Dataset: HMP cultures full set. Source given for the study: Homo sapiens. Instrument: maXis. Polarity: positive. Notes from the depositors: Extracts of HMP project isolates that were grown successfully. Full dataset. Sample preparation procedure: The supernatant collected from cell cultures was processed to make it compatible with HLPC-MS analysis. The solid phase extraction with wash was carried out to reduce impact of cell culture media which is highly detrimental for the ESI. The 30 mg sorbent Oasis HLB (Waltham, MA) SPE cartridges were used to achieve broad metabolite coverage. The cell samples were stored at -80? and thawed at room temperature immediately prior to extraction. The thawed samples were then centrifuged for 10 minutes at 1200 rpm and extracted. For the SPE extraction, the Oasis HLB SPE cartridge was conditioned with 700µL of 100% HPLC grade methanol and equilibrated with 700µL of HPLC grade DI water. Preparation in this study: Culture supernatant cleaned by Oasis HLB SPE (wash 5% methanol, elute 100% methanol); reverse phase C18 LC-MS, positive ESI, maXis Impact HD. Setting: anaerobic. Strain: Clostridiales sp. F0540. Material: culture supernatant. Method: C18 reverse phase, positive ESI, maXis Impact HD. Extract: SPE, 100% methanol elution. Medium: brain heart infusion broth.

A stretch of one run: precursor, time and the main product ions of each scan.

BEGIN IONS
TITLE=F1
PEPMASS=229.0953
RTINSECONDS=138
84.0405 2
86.0943 5
110.0673 3
115.0518 10
117.0756 2
118.0706 2
120.0824 3
128.0528 4
129.0992 3
143.0659 3
144.0806 2
145.0819 2
146.0587 4
166.0806 2
167.0724 3
169.0711 2
181.0720 4
181.0950 20
182.0838 3
182.1019 3
183.0895 100
183.1557 3
184.0928 12
222.1552 2
229.0929 57
END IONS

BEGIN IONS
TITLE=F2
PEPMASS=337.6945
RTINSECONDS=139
84.0415 15
84.0787 18
86.0580 44
86.0936 38
87.0585 5
110.0695 16
112.0844 6
115.0839 8
116.0677 25
119.0491 7
120.0784 10
127.0845 5
129.0989 14
130.0480 18
132.1002 12
136.0732 36
137.0786 4
143.1155 66
144.1178 4
147.0745 23
155.0808 7
169.1031 6
171.1109 14
183.1445 4
186.1308 4
214.1294 8
226.1243 5
227.0991 14
233.1259 25
244.1268 100
244.1630 6
245.1307 13
261.1206 9
268.1592 7
299.2027 6
302.1690 6
END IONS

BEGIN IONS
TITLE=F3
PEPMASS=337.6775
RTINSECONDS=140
84.0429 8
84.0803 2
86.0571 2
86.0942 5
110.0703 2
115.0848 3
116.0679 2
120.0777 5
129.1010 2
130.0480 15
136.0732 16
143.1154 75
144.1191 5
147.0743 21
166.0940 2
169.0947 2
171.1105 15
227.0999 9
233.1275 22
234.1299 3
244.1276 100
245.1302 12
246.1311 2
261.1206 15
262.1247 2
268.1631 5
END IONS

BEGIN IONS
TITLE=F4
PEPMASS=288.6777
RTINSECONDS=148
83.0589 3
86.0944 23
93.0434 3
95.0580 3
110.0694 100
111.0721 6
116.0688 66
117.0725 4
138.0646 4
161.1081 4
178.1322 24
183.1478 3
206.1279 3
223.1542 36
224.1553 4
251.1487 44
252.1516 6
END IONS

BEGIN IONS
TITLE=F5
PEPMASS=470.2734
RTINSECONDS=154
84.0789 6
86.0946 77
87.0977 4
112.0859 5
116.0687 100
117.0723 7
120.0793 11
127.0845 18
129.1018 5
143.1160 7
155.0794 21
169.1310 12
171.1097 14
197.1266 5
217.1316 4
229.1517 4
236.1390 4
239.1475 6
240.1538 4
313.6907 17
327.6878 12
328.1888 6
339.2051 6
342.1991 13
342.7009 5
356.1983 7
382.2531 5
385.2202 67
385.7226 26
386.2229 7
398.7430 19
399.2463 14
412.7403 6
413.7307 12
414.2308 5
470.2711 8
END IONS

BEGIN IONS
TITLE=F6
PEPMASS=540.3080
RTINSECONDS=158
84.0428 5
86.0951 31
101.0692 3
116.0698 4
120.0785 10
126.0534 3
129.1000 3
141.1002 9
155.0801 3
155.1161 11
167.1152 3
169.1335 3
171.1096 3
183.1125 12
183.1483 17
195.1113 7
200.1382 68
201.1395 11
211.1404 6
212.1029 3
215.1374 100
216.1400 11
226.1174 3
228.1330 18
229.1368 3
308.1950 10
312.1931 4
316.1866 9
325.1851 3
336.1548 8
391.2328 3
409.2458 7
417.7382 12
418.2376 6
427.2546 4
537.3049 7
END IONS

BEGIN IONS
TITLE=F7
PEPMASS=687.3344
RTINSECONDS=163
86.0952 7
120.0797 10
129.0641 3
157.0968 6
167.0797 10
169.0944 3
171.0745 5
183.1491 5
184.1066 4
185.0909 5
189.0855 9
195.0746 3
207.1125 7
212.1010 13
217.0810 21
217.1327 4
229.1534 100
230.1119 4
230.1564 11
235.1083 4
288.1190 10
309.1446 6
343.1966 4
423.2254 3
440.2508 29
441.2562 6
516.2156 3
534.2187 9
535.2214 3
535.2702 6
570.7806 3
571.2817 3
619.2771 3
647.3047 4
678.8198 3
685.3689 14
END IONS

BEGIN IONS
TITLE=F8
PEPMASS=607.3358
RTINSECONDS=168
86.0942 7
116.0691 2
120.0794 5
127.0846 4
133.0585 5
136.0746 18
137.0763 2
155.0800 14
183.1475 12
185.1645 9
211.1450 3
213.0855 7
213.1585 9
217.1330 12
229.1484 2
230.1122 100
231.1146 10
232.1219 2
233.1298 2
240.1699 4
245.1270 7
252.1337 4
261.1254 3
337.2214 7
365.2162 9
366.2159 3
376.2235 4
399.2020 5
594.3253 7
595.3315 3
END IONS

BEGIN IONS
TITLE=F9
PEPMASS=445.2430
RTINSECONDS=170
86.0951 9
110.0627 3
116.0676 13
120.0778 11
127.0838 13
130.0653 4
136.0728 100
137.0787 6
155.0790 22
195.1109 5
217.1318 18
218.1351 7
229.1535 59
230.1578 5
233.1276 3
235.1417 63
236.1500 11
237.1504 4
245.1267 16
246.1308 6
263.1373 20
286.1729 16
287.1788 3
302.1572 5
314.1812 5
337.2252 4
360.1896 7
371.2082 5
383.2277 58
384.2302 18
399.2035 26
400.2017 11
401.2166 3
408.1927 4
417.2094 4
445.2406 4
END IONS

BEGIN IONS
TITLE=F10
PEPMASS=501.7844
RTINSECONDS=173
86.0946 43
91.0515 5
116.0687 4
120.0779 16
127.0847 9
136.0733 43
137.0777 3
155.0784 14
183.1475 4
185.1631 48
186.1649 3
211.1384 4
213.1591 39
214.1603 6
217.1309 11
218.1346 5
229.1523 100
230.1066 4
230.1563 9
233.1245 6
245.1261 20
246.1298 6
261.1212 6
263.1381 4
286.1731 17
287.1742 3
376.2251 8
380.1977 4
383.2271 55
384.2327 9
387.7164 4
388.1889 5
399.1986 22
400.2036 10
408.1858 5
473.2740 3
END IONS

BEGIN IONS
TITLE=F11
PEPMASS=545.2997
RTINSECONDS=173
86.0945 27
116.0685 32
120.0777 21
127.0833 12
128.1043 5
136.0744 38
137.0752 5
155.0793 31
173.1263 100
174.1322 11
183.1492 7
201.1209 74
202.1238 5
211.1046 18
217.1323 20
229.1529 93
230.1537 11
233.1264 8
235.1422 14
240.1671 6
245.1269 11
261.1208 6
263.1400 5
286.1749 19
300.1884 72
301.1933 8
325.1457 8
337.2186 5
360.1914 5
383.2266 92
384.2263 16
399.2051 14
400.2065 8
454.2030 5
463.2567 8
530.2970 10
END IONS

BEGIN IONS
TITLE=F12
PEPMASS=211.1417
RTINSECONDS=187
86.0937 8
94.0767 14
115.0923 10
137.0948 5
138.1301 11
146.0986 6
149.0769 9
153.0470 10
154.0743 7
155.0760 9
165.0617 6
182.1149 8
183.1464 11
185.1645 6
189.0617 8
211.1428 100
END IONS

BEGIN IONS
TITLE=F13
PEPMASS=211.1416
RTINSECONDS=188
86.0947 15
87.0936 10
98.0620 9
99.0623 8
108.0426 6
127.0907 5
127.9905 5
133.1016 8
136.0998 6
138.0787 8
138.1265 8
138.9572 7
140.1491 9
149.0934 5
149.1300 4
154.0745 8
166.0705 5
166.1250 8
170.0142 8
177.9973 5
180.0778 6
182.0812 4
182.1150 9
183.1402 10
188.0213 5
211.1429 100
END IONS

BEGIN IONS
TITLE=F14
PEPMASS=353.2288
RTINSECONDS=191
120.0806 25
133.0768 8
141.0462 7
154.0527 10
156.0237 8
160.0439 8
161.0980 8
166.0905 11
167.1201 8
179.1183 14
180.0715 8
191.0422 10
208.1302 8
211.1156 8
211.1457 7
222.1136 9
231.1244 8
235.1084 19
236.1110 7
236.8327 10
237.1211 9
239.0588 12
245.0011 8
245.0661 10
252.9796 8
256.1167 8
289.0794 9
289.1537 8
293.1671 7
305.1067 10
305.1476 9
325.0699 9
333.3096 9
349.8787 8
351.1714 16
353.2297 100
END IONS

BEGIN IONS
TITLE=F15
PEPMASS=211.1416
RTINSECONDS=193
86.0858 7
98.0609 8
114.0880 10
121.0978 10
127.0840 9
133.0488 4
138.1216 10
152.9472 8
153.9829 10
154.0721 7
168.9664 7
169.1077 12
183.1501 15
187.1983 7
194.0794 8
211.1422 100
END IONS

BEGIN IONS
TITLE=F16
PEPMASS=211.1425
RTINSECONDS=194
84.9604 69
102.9678 49
105.0311 100
114.0885 89
124.1094 31
126.0786 54
127.0883 51
143.9886 49
149.0707 69
154.0137 66
154.0672 60
157.1009 51
167.1177 60
168.1409 74
179.0919 100
183.1472 40
187.1164 57
END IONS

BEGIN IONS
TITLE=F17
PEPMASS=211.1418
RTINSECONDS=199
83.0839 9
84.9604 5
86.0959 7
98.0583 15
100.0735 7
125.9851 9
128.0232 9
133.0571 5
138.1265 5
149.9372 6
154.0739 6
155.0757 6
167.1213 7
168.1285 9
168.9588 7
183.1511 15
186.9785 12
211.1432 100
END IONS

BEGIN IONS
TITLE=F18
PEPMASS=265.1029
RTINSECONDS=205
81.0667 10
91.0591 8
95.0830 8
98.9703 8
102.0860 7
117.0649 8
130.0736 7
145.0826 7
163.1348 8
165.0629 8
175.0945 10
181.0799 8
182.1018 12
195.1155 8
197.1088 11
198.0868 8
200.1130 8
206.1106 17
207.1135 9
215.1199 25
224.1268 50
225.1227 8
225.1407 11
227.1846 9
233.1289 70
235.1152 9
242.1322 25
242.2916 10
243.0796 7
243.1172 14
245.1371 12
251.1381 18
251.1767 8
252.1878 8
254.1382 8
265.1018 100
END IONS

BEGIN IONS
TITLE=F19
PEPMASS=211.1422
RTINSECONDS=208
84.9596 7
86.0938 32
97.9899 12
98.0593 11
102.9683 10
125.9847 7
129.0889 7
138.0602 7
138.1216 11
142.0113 6
142.9877 16
143.9930 15
154.0670 20
155.1518 10
176.9808 11
178.9807 6
183.1461 11
207.0530 12
211.1410 100
END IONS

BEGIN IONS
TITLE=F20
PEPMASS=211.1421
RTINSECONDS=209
81.0698 5
86.0911 15
98.0608 8
117.9935 5
125.9842 11
130.9306 4
131.9766 4
144.0002 5
146.9940 9
154.0812 6
155.0743 7
183.1441 13
189.9999 9
191.0103 5
193.0656 5
211.1408 100
END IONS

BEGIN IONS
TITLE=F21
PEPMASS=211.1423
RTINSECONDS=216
74.9258 6
86.0945 32
98.0499 3
106.9777 6
140.1433 5
152.0556 7
155.1064 10
182.1063 6
184.1452 12
198.0753 4
202.1275 6
211.1411 100
END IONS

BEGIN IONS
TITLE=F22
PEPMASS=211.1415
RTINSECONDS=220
84.9645 3
86.0929 23
98.0582 10
114.0906 11
138.1265 6
139.0708 4
139.1012 5
149.1255 4
150.0980 7
177.0963 7
183.1522 8
194.1057 4
195.1177 5
195.1447 12
211.1404 100
END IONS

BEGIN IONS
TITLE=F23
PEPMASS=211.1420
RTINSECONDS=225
76.9696 10
85.0617 6
86.0935 28
87.0993 6
98.0582 14
114.0883 13
122.9611 7
125.9828 4
128.0190 7
138.1263 17
139.1250 6
144.9548 8
155.1507 6
170.0444 4
183.1467 6
206.0117 7
211.1410 100
END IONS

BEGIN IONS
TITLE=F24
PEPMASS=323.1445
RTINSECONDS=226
84.9527 8
108.9913 13
113.0586 6
132.0556 8
138.0820 8
139.0058 7
161.0132 7
173.0422 5
173.1320 9
184.0343 7
186.9828 5
201.8150 7
208.0667 7
221.0243 5
251.1265 6
251.9238 5
254.1259 7
256.0479 5
258.9795 5
259.0293 8
259.0769 10
267.1089 6
272.7691 10
277.1875 5
280.2005 8
284.1640 5
285.0096 6
305.2415 5
317.0980 9
321.2316 5
323.1459 100
END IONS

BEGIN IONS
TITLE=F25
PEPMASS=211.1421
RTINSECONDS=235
98.0590 23
109.0991 12
113.1075 14
114.0391 13
114.0833 10
129.9325 7
131.9272 11
138.1243 15
139.1240 10
154.0853 5
165.1345 16
170.1498 8
177.1034 9
184.1542 7
188.9229 11
201.1605 8
211.1446 100
END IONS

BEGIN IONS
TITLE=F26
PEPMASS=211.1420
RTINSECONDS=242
85.0639 13
86.0941 38
98.0588 16
106.9152 6
138.1234 24
140.1441 8
152.1182 7
154.0607 10
155.0845 10
164.0554 8
166.1077 12
168.1373 11
169.0807 13
170.0315 14
182.9992 8
183.1496 5
184.1401 8
211.1437 100
END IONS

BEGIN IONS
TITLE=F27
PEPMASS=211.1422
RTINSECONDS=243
87.0954 7
97.0221 6
100.0724 3
109.0742 7
128.9799 5
131.9285 4
136.0066 7
138.1270 12
169.0915 4
169.1410 7
183.1478 11
188.0193 6
197.0914 6
198.0651 5
211.1415 100
END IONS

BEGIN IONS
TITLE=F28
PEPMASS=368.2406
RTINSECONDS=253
86.0928 8
136.9231 11
165.1337 8
176.9427 9
183.0618 8
197.1247 8
241.0425 9
263.9645 8
265.0241 6
267.1006 18
268.2720 11
269.0673 9
272.0749 11
275.1499 5
287.1262 10
287.2122 8
291.1691 6
301.0765 8
321.0764 8
321.1250 9
322.9736 8
324.1103 10
325.0707 11
328.2244 11
334.0779 11
345.1094 8
351.1913 10
355.0475 10
368.2388 100
END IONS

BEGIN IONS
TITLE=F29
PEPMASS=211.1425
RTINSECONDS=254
81.0302 58
98.0570 65
154.0688 100
160.9094 46
188.0627 40
189.0465 54
202.1036 62
END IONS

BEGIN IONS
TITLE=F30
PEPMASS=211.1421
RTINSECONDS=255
84.9920 10
85.0547 11
86.0971 24
114.0933 11
124.0699 9
137.0699 10
147.0798 6
150.0444 11
166.1138 11
171.0635 7
174.0538 10
183.1496 17
188.9216 8
204.9400 11
211.1425 100
END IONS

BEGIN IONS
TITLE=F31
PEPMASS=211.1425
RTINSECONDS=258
84.9577 16
97.9928 11
102.9405 8
108.9110 7
131.0605 11
136.0963 8
138.1242 9
145.9848 9
147.9407 6
155.0776 9
183.1432 15
184.0872 13
208.0334 10
211.1411 100
END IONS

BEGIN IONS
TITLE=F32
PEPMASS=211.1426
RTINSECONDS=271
86.0962 6
123.0395 6
125.9791 6
138.1226 7
154.0708 14
155.0355 9
155.1205 6
155.1588 9
183.1435 15
187.9315 6
187.9678 9
211.1413 100
END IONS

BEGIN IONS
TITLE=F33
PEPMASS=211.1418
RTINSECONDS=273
80.0488 10
84.9578 5
85.0645 8
86.0933 10
98.0591 24
98.9774 5
117.9534 5
168.1377 7
170.9070 8
170.9572 5
182.9916 10
183.0996 7
186.9600 5
211.1404 100
END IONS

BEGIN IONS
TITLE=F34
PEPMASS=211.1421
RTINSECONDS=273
86.0935 21
98.0404 7
110.0660 5
125.0941 7
127.0825 7
137.0720 5
140.0015 6
154.0732 8
169.0027 11
201.1013 6
211.1407 100
END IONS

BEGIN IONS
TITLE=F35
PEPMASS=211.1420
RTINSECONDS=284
83.0825 6
84.9574 6
86.0918 6
130.9248 7
138.1250 7
163.0225 7
167.0148 4
195.1701 5
211.1437 100
END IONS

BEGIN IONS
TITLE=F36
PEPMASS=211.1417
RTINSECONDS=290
83.0850 12
86.1011 13
98.0615 20
112.9943 7
152.0562 15
155.0758 12
165.0611 14
169.0061 5
169.0432 8
184.0133 14
203.0179 11
211.1423 100
END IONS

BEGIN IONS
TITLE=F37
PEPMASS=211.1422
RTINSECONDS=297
84.9586 14
98.0497 9
98.9732 14
140.0657 7
140.1322 8
154.0674 13
155.9279 12
158.9650 7
166.1214 9
183.1414 5
211.1416 100
END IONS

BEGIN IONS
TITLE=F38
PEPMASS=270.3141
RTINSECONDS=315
100.0753 8
164.9847 12
167.0754 4
183.8918 6
188.0251 8
228.2265 6
253.0671 5
261.0266 6
270.3113 100
END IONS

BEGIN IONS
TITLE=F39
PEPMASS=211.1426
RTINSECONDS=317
81.9593 12
88.9494 13
98.0574 31
98.9696 9
114.0913 13
125.9882 10
137.0698 9
143.9960 6
150.0905 5
153.0582 11
153.0983 14
168.1359 10
176.1283 12
177.0554 8
183.1436 5
183.1559 8
185.1060 10
211.1410 100
END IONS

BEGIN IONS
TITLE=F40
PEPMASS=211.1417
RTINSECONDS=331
86.0916 9
98.0582 10
99.0644 7
114.0858 10
150.9919 8
154.0769 12
155.1527 7
156.0278 6
176.9516 7
182.9997 7
183.1452 12
211.1408 100
END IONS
